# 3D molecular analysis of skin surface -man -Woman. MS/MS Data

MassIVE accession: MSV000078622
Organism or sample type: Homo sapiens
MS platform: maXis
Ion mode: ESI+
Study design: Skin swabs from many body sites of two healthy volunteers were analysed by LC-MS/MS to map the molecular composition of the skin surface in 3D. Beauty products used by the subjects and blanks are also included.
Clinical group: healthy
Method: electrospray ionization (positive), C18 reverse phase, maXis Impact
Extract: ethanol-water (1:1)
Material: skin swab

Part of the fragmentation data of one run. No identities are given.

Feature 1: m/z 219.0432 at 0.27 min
big peaks: [98.006, 98.958, 98.976, 103.022, 115.023, 128.032, 130.057, 144.995, 159.970, 160.038, 161.024, 171.044, 171.990, 174.016, 177.009, 185.092, 200.043, 202.072, 203.052, 203.109, 205.067, 209.117]
mid-size peaks: [162.028, 174.962, 191.234, 202.941, 209.053]
small peaks: [156.989]

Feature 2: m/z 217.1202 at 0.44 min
big peaks: [128.991, 132.106, 142.053, 157.134, 174.990, 176.115, 181.077, 197.051, 199.059, 212.979]
mid-size peaks: [143.113, 192.996, 197.789]

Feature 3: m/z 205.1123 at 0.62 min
big peaks: [188.072]
mid-size peaks: [118.064, 146.058, 189.073]
small peaks: [82.901, 110.070, 132.087, 133.006, 137.963, 139.078, 144.086, 148.047, 158.968, 159.093, 160.091, 160.986, 163.015, 163.944, 165.087, 168.976, 170.062, 185.095, 186.987, 187.965, 188.038, 197.171, 203.035, 203.065]

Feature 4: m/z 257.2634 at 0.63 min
big peaks: [130.996, 184.011, 187.057, 193.115, 195.123, 226.932, 237.073, 241.231]
mid-size peaks: [86.900, 254.946]
small peaks: [180.024]

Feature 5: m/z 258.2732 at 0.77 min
big peaks: [136.118, 143.101, 188.011, 196.108, 197.099, 199.096, 199.118, 201.185, 209.768, 237.230, 243.133, 254.959]
mid-size peaks: [180.986, 205.082]
small peaks: [214.177]

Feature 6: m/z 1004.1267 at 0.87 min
big peaks: [943.989]
mid-size peaks: [129.052, 587.956, 605.887, 632.332, 746.837, 827.554, 861.915, 864.845, 925.533, 933.901, 944.988, 949.743]
small peaks: [155.852, 560.306, 684.911, 735.794, 818.346, 940.853, 945.996, 946.245, 957.585, 979.136]

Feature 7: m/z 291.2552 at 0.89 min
big peaks: [160.133, 160.157, 231.145]
mid-size peaks: [128.108, 139.038, 156.105, 158.113, 161.135, 184.819, 232.915, 235.886, 252.961, 259.049, 263.863, 271.177, 273.217, 275.061]
small peaks: [139.059, 170.036]

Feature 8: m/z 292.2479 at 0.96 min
big peaks: [160.134, 273.219]
mid-size peaks: [97.870, 140.109, 167.909, 210.044, 252.041, 273.884, 290.134]
small peaks: [115.059, 160.210, 203.029, 245.070, 275.910]

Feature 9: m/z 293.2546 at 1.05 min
big peaks: [160.131]
mid-size peaks: [81.955, 138.916, 158.121, 161.009, 161.133, 167.845, 195.843, 208.962, 221.118, 235.089, 272.098, 273.214, 273.255]
small peaks: [162.797, 253.173, 291.230]

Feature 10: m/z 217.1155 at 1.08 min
big peaks: [111.045, 134.941, 158.073, 168.917, 181.056]
mid-size peaks: [96.928, 205.992]

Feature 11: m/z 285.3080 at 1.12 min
big peaks: [129.088, 130.999, 159.144, 165.134, 181.013, 187.169, 221.239, 225.217, 225.971, 240.231, 250.187, 253.215, 264.005, 283.063]
mid-size peaks: [131.129, 145.965, 229.237, 261.238, 265.245, 266.180]

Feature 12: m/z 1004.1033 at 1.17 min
big peaks: [943.987]
mid-size peaks: [276.958, 731.924, 772.606, 802.398, 892.130, 945.009]
small peaks: [190.155, 351.243, 443.453, 698.319, 705.965, 756.702, 887.055, 945.222, 945.944, 946.177, 946.367, 947.800, 952.069, 994.972]

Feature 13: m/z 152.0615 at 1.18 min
big peaks: [106.065, 110.981, 128.025, 132.005, 150.127]

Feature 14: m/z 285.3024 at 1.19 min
big peaks: [106.090, 116.033, 131.003, 148.990, 180.952, 190.176, 191.182, 206.855, 215.198, 237.862, 247.234, 262.111, 265.245, 266.274, 269.185, 269.266, 283.012]
mid-size peaks: [155.137, 214.772, 242.941, 242.965, 243.232]

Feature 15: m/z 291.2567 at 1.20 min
big peaks: [160.132]
mid-size peaks: [134.895, 140.103, 142.134, 144.000, 144.102, 146.812, 158.121, 161.128, 182.056, 201.120, 213.974, 216.245, 247.907, 271.285, 272.930, 273.216, 274.217, 289.145]
small peaks: [207.996, 217.226]

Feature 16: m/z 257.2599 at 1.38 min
big peaks: [103.078, 116.108, 125.092, 139.113, 140.992, 172.116, 174.992, 185.160, 194.989, 196.066, 202.120, 216.977, 219.213, 223.099, 225.185, 239.091, 246.968]
mid-size peaks: [110.897, 133.086, 168.023, 180.989, 213.901]

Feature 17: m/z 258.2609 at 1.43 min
big peaks: [117.090, 135.121, 141.987, 168.992, 179.136, 184.987, 187.930, 187.981, 199.132, 219.208, 221.121, 225.000, 239.143, 258.260]
mid-size peaks: [174.161, 238.956]
small peaks: [256.054]

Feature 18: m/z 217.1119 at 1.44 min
big peaks: [100.992, 129.978, 194.951, 197.079]

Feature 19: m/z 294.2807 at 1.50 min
big peaks: [160.133]
mid-size peaks: [97.967, 122.130, 142.122, 161.019, 161.103, 165.060, 189.800, 226.914, 233.077, 236.061, 271.698, 273.226, 274.223, 279.225, 292.090]
small peaks: [143.125, 190.995, 224.973]

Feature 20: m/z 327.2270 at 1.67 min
big peaks: [285.273]
mid-size peaks: [123.115, 152.910, 176.935, 194.035, 243.229, 246.874, 278.843, 285.314, 285.701, 286.280, 287.294, 303.294]

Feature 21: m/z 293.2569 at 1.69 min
big peaks: [113.146, 160.135, 291.087, 291.231]
mid-size peaks: [123.047, 139.038, 140.102, 141.975, 142.122, 144.993, 161.143, 197.054, 209.941, 226.884, 235.108, 237.905, 252.064, 273.218, 277.079, 278.236, 278.950]
small peaks: [154.165, 266.859]

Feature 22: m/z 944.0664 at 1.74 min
big peaks: [217.086, 355.839, 516.716, 516.829, 538.745, 689.952, 692.458, 737.757, 756.074, 900.425]
mid-size peaks: [166.071, 437.260, 484.093, 520.214, 757.881, 758.972, 888.368]
small peaks: [252.753, 684.105]

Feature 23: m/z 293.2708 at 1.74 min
big peaks: [160.134]
mid-size peaks: [105.990, 115.962, 123.046, 139.038, 151.983, 158.116, 160.034, 161.138, 165.060, 167.062, 179.069, 232.962, 237.105, 239.830, 250.852, 273.213, 274.029, 291.084, 291.132]
small peaks: [147.046, 181.045, 184.122, 194.229, 211.041, 242.885, 273.947, 274.220]

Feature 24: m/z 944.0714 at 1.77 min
big peaks: [422.907, 469.144, 573.879, 616.919, 658.122, 676.769, 703.974, 717.423, 747.512, 755.144, 782.378, 788.173, 791.747, 805.153, 810.838, 813.918, 815.900, 818.529, 823.512, 830.999, 852.971, 886.914]
mid-size peaks: [259.899, 294.250, 665.125, 689.319, 784.952, 855.949]

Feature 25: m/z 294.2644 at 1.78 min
big peaks: [160.133]
mid-size peaks: [120.078, 140.108, 147.051, 197.096, 212.858, 232.051, 234.029, 235.046, 239.233, 272.033, 275.038, 275.897, 279.229, 281.054]
small peaks: [127.104, 127.128]

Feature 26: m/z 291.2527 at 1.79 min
big peaks: [100.074, 122.150, 133.845, 139.044, 160.134, 177.942, 201.934, 258.205, 289.133]
mid-size peaks: [123.042, 124.053, 139.015, 140.044, 140.113, 142.122, 143.044, 159.106, 166.063, 205.079, 207.062, 208.829, 248.936, 249.071, 250.975, 273.009, 273.214, 289.210]

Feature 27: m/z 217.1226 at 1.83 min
big peaks: [114.980, 123.077, 123.113, 144.081, 155.060, 159.101, 176.935, 177.011, 183.100, 187.123, 193.204, 215.043]
mid-size peaks: [200.091]

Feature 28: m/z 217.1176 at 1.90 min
big peaks: [85.875, 124.044, 125.993, 127.039, 132.007, 144.091, 154.096, 155.981, 157.079, 168.919, 173.020, 177.008, 183.100, 184.104, 201.114, 215.014]
mid-size peaks: [165.083, 174.989, 215.046]

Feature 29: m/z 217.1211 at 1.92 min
big peaks: [116.073, 154.184, 169.994, 171.091, 175.073, 176.935, 183.096]
mid-size peaks: [160.210, 197.969]

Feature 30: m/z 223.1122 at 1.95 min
big peaks: [141.956]
mid-size peaks: [111.972, 113.965, 116.052, 130.999, 142.956, 162.122, 170.163, 171.039, 171.109, 179.994, 182.973, 192.132, 202.950, 221.072, 221.227]
small peaks: [182.153, 189.866]

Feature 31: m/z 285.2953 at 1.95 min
big peaks: [103.076, 107.089, 109.100, 113.055, 163.036, 177.112, 179.013, 221.035, 225.035, 225.107, 226.947, 231.067, 242.975, 245.005, 251.205, 252.117, 263.001, 264.064, 265.245, 268.262, 283.166, 283.197]
mid-size peaks: [104.079, 223.090, 243.235, 255.723, 283.079, 283.116]

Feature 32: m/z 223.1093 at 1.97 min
big peaks: [98.986, 129.059, 139.945, 141.959, 162.148, 163.977, 165.093, 182.992, 190.992, 221.118]
mid-size peaks: [76.089, 111.989, 112.968, 159.966, 181.072, 182.962, 184.989, 202.030]

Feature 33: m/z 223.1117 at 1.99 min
big peaks: [120.954, 130.965, 141.959, 165.049, 172.845, 180.949, 183.970, 205.082, 221.075]
mid-size peaks: [134.032, 142.103, 176.966, 178.207, 180.096, 182.985, 183.027, 185.911, 189.973, 193.049, 202.109, 204.925, 205.949, 208.910, 213.038]
small peaks: [162.011]

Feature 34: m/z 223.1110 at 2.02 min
big peaks: [97.967, 99.047, 114.987, 121.068, 130.967, 135.082, 141.961, 142.146, 162.120, 168.925, 177.979, 178.891, 205.961, 221.083]
mid-size peaks: [142.029, 164.107, 214.149]

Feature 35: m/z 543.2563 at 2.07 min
big peaks: [223.097, 316.936, 455.087]
mid-size peaks: [113.144, 223.061, 268.089, 274.105, 283.160, 288.084, 386.011, 395.013, 456.421, 457.467, 482.055, 485.018, 485.048, 495.057, 495.341, 509.993, 541.502]
small peaks: [375.662, 375.997, 539.642]

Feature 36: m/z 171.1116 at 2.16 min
big peaks: [169.049]
mid-size peaks: [98.040, 110.975, 123.117, 128.950, 130.005, 151.045, 154.974, 168.979]
small peaks: [110.014, 126.830, 132.004, 148.020]

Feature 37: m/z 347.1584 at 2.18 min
big peaks: [185.081]
mid-size peaks: [125.061, 153.054, 186.086]
small peaks: [104.000, 110.037, 116.965, 128.909, 140.046, 145.917, 154.060, 155.031, 167.016, 170.059, 177.051, 185.038, 193.046, 194.051, 195.065, 209.080, 225.009, 233.098, 238.990, 285.069, 288.080, 305.091, 311.029, 312.941]

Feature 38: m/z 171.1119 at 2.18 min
big peaks: [92.945, 109.098, 130.008, 131.927, 152.966, 153.086, 154.964]
mid-size peaks: [136.957, 158.940]

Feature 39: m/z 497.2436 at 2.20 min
big peaks: [185.080, 209.080, 227.088, 262.933, 282.203, 289.084, 317.113, 317.138, 319.132, 335.039, 347.134, 374.128, 434.282, 464.071]
mid-size peaks: [171.065, 197.088, 207.950, 219.107, 223.087, 223.135, 233.110, 274.939, 299.114, 305.112, 331.073, 351.938, 385.093, 483.866]

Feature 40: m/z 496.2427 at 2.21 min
big peaks: [110.037, 139.038, 153.060, 182.051, 185.081, 186.085, 209.081, 283.109, 283.930, 299.111, 323.391, 347.138]
mid-size peaks: [130.037, 155.075, 198.072, 227.089, 227.130, 241.145, 264.086, 281.108, 295.036, 301.045, 311.113, 319.125, 341.007, 389.931, 395.116, 448.998]

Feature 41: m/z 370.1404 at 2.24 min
big peaks: [124.975, 150.957, 167.073, 173.080, 210.149, 224.069, 275.910, 280.911, 297.138, 301.152, 323.230, 331.175, 348.857]
mid-size peaks: [330.104, 330.653, 331.077, 350.211, 352.046, 368.300]

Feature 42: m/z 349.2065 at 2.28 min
big peaks: [170.055, 185.083]
mid-size peaks: [85.053, 101.080, 110.031, 113.055, 125.061, 127.041, 139.043, 141.063, 145.050, 176.057, 186.081, 188.088, 196.050, 213.238, 219.095, 232.964, 251.085, 251.113, 269.126, 277.078, 280.021, 306.135, 307.257, 324.229, 324.953]
small peaks: [235.071]

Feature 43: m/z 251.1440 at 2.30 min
big peaks: [229.075]
mid-size peaks: [113.057, 115.956, 127.039, 138.007, 192.055, 193.085, 193.979, 198.964, 202.978, 203.069, 211.258, 212.118, 217.082, 231.866, 232.072, 237.028]
small peaks: [192.958]

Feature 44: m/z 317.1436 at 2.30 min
big peaks: [185.081, 251.093, 263.085]
mid-size peaks: [125.059, 135.003, 141.059, 149.019, 163.040, 166.062, 167.073, 178.061, 179.035, 193.063, 194.061, 195.060, 197.078, 204.877, 207.070, 209.086, 210.036, 229.988, 234.141, 254.137, 264.095, 272.151, 281.100, 281.131, 315.242]

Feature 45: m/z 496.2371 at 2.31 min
big peaks: [185.080]
mid-size peaks: [95.095, 153.058, 169.057, 186.079, 194.057, 195.064, 203.146, 227.087, 228.079, 236.106, 253.129, 280.767, 292.338, 295.097, 311.108, 315.097, 317.122, 318.134, 329.128, 347.126, 348.132, 359.848, 387.099, 397.905, 401.048, 481.199, 491.111]

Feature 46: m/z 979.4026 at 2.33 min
big peaks: [501.156]
mid-size peaks: [252.136, 402.156, 513.039]
small peaks: [185.076, 217.068, 234.979, 283.059, 293.050, 302.112, 317.127, 318.109, 358.844, 393.898, 471.133, 502.160, 503.157, 527.131, 551.901, 555.821, 585.858, 623.277, 724.063, 761.061, 840.087, 843.211, 850.159, 864.107]

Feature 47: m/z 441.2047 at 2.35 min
big peaks: [137.058, 153.055, 178.984, 185.087, 205.122, 259.293, 267.168, 282.039, 313.981, 349.110, 353.186, 355.081, 364.096, 375.137, 397.045, 433.071, 439.193, 439.343]
mid-size peaks: [170.059, 239.054, 294.776, 329.179, 331.976, 397.072, 399.219, 416.973, 424.221, 436.116]

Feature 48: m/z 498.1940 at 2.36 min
big peaks: [131.001, 133.050, 186.093, 187.082, 209.078, 211.093, 223.102, 255.064, 291.087, 299.114, 317.116, 320.022, 346.701, 347.137, 401.367, 441.293, 476.691, 495.992]
mid-size peaks: [118.056, 185.082, 224.135, 249.929, 263.094, 317.088, 356.015, 390.191, 441.172, 460.167]

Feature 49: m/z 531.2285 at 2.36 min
big peaks: [529.191]
mid-size peaks: [244.989, 251.135, 260.875, 271.033, 293.115, 295.197, 301.072, 317.085, 318.166, 332.894, 333.130, 347.019, 359.157, 425.801, 437.019, 441.009, 441.118, 455.082, 459.111, 475.163, 483.043, 485.087, 520.018, 523.619, 528.489, 529.084, 531.233]

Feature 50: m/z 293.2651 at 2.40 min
big peaks: [160.134]
mid-size peaks: [103.052, 105.036, 115.079, 118.853, 139.039, 152.010, 155.974, 159.018, 161.136, 181.938, 205.014, 247.009, 260.092, 273.213, 274.072, 274.230, 275.071]
small peaks: [101.060, 142.119, 150.923, 191.127, 192.221, 249.071, 261.129, 261.226, 273.766]

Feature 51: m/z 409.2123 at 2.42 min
big peaks: [141.970, 141.987, 177.987, 182.874, 182.952, 193.088, 263.091, 269.005, 286.027, 295.173, 319.997, 321.126, 322.072, 327.182, 340.089, 341.227, 344.182, 347.327, 351.184, 353.320, 363.204, 373.132, 383.209, 390.176, 392.021, 394.136, 396.343]
mid-size peaks: [208.965]
